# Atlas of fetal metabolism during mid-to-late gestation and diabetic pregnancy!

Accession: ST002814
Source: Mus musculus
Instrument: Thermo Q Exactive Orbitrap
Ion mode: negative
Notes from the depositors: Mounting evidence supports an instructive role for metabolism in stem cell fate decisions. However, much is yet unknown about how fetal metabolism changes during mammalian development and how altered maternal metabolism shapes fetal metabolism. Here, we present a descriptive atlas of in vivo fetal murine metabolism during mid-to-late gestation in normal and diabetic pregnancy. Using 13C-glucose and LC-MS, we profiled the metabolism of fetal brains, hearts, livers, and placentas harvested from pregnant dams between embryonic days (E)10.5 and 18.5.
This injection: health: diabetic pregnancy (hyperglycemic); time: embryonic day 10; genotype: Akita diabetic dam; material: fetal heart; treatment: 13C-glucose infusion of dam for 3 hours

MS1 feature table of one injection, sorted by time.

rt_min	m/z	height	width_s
1.51	327.162	5.3e5	24
1.56	255.232	1.6e9	19
1.56	227.201	5.3e8	16
1.56	447.133	3.4e7	19
1.56	297.243	2.7e7	19
1.56	269.212	2.3e7	16
1.56	241.216	1.7e7	19
1.56	449.149	1.5e7	19
1.56	253.217	1.3e7	19
1.56	213.185	7.2e6	19
1.56	298.238	6.4e6	19
1.56	279.232	6.1e6	19
1.56	511.471	4.5e6	16
1.56	311.222	3.4e6	16
1.56	329.269	3.3e6	24
1.56	267.232	3.2e6	19
1.56	371.279	3.1e6	24
1.56	483.440	2.6e6	13
1.56	295.227	2.5e6	22
1.56	239.201	2.2e6	19
1.56	283.228	2.1e6	16
1.56	585.508	2.0e6	13
1.56	283.210	1.8e6	19
1.56	225.185	1.8e6	16
1.56	539.503	1.7e6	13
1.56	301.238	1.2e6	22
1.56	267.195	1.2e6	16
1.56	303.232	1.2e6	16
1.56	168.988	1.1e6	16
1.56	613.540	1.1e6	16
1.56	249.077	1.1e6	19
1.56	311.258	1.0e6	19
1.56	414.212	1.0e6	16
1.56	557.477	8.9e5	11
1.56	342.264	8.8e5	22
1.56	254.906	8.5e5	13
1.56	536.503	8.3e5	13
1.56	401.326	8.3e5	24
1.56	403.305	8.2e5	24
1.56	341.178	8.1e5	16
1.56	339.163	8.1e5	19
1.56	283.321	7.7e5	24
1.56	470.256	7.4e5	25
1.56	249.149	6.9e5	19
1.56	325.273	6.4e5	22
1.56	527.263	6.4e5	16
1.56	311.149	5.7e5	27
1.56	384.311	5.6e5	30
1.56	325.311	5.5e5	19
1.56	497.166	5.3e5	16
1.60	280.264	8.5e7	24
1.60	199.169	2.9e7	13
1.60	248.079	1.4e7	19
1.60	299.258	8.4e6	22
1.60	271.227	6.7e6	19
1.60	241.071	3.4e6	16
1.60	205.159	3.3e6	27
1.60	283.191	2.7e6	16
1.60	241.180	2.3e6	16
1.60	227.210	2.2e6	16
1.60	197.153	2.2e6	13
1.60	313.237	2.0e6	16
1.60	183.138	1.7e6	13
1.60	356.280	1.5e6	27
1.60	283.276	1.2e6	24
1.60	270.207	1.2e6	16
1.60	257.212	1.2e6	13
1.60	340.248	1.2e6	22
1.60	315.253	1.1e6	11
1.60	251.201	1.0e6	22
1.60	227.108	9.7e5	13
1.60	372.274	9.2e5	22
1.60	256.247	8.5e5	24
1.60	285.242	8.4e5	24
1.60	211.169	8.3e5	19
1.60	293.211	8.1e5	16
1.60	324.253	7.7e5	27
1.60	227.219	7.6e5	11
1.60	385.128	7.4e5	16
1.60	373.259	7.3e5	24
1.60	534.487	6.9e5	13
1.60	281.212	6.5e5	16
1.60	234.064	6.1e5	13
1.60	265.180	5.6e5	11
1.65	278.248	8.4e7	24
1.65	171.138	5.3e7	13
1.65	385.178	8.9e6	22
1.65	385.165	8.8e6	19
1.65	265.107	8.1e6	22
1.65	296.258	7.1e6	19
1.65	185.153	6.9e6	16
1.65	255.275	6.8e6	24
1.65	254.248	5.5e6	24
1.65	292.227	5.2e6	24
1.65	253.144	4.1e6	16
1.65	269.139	4.1e6	19
1.65	355.167	3.7e6	24
1.65	294.243	3.5e6	19
1.65	373.295	2.9e6	22
1.65	255.203	2.4e6	22
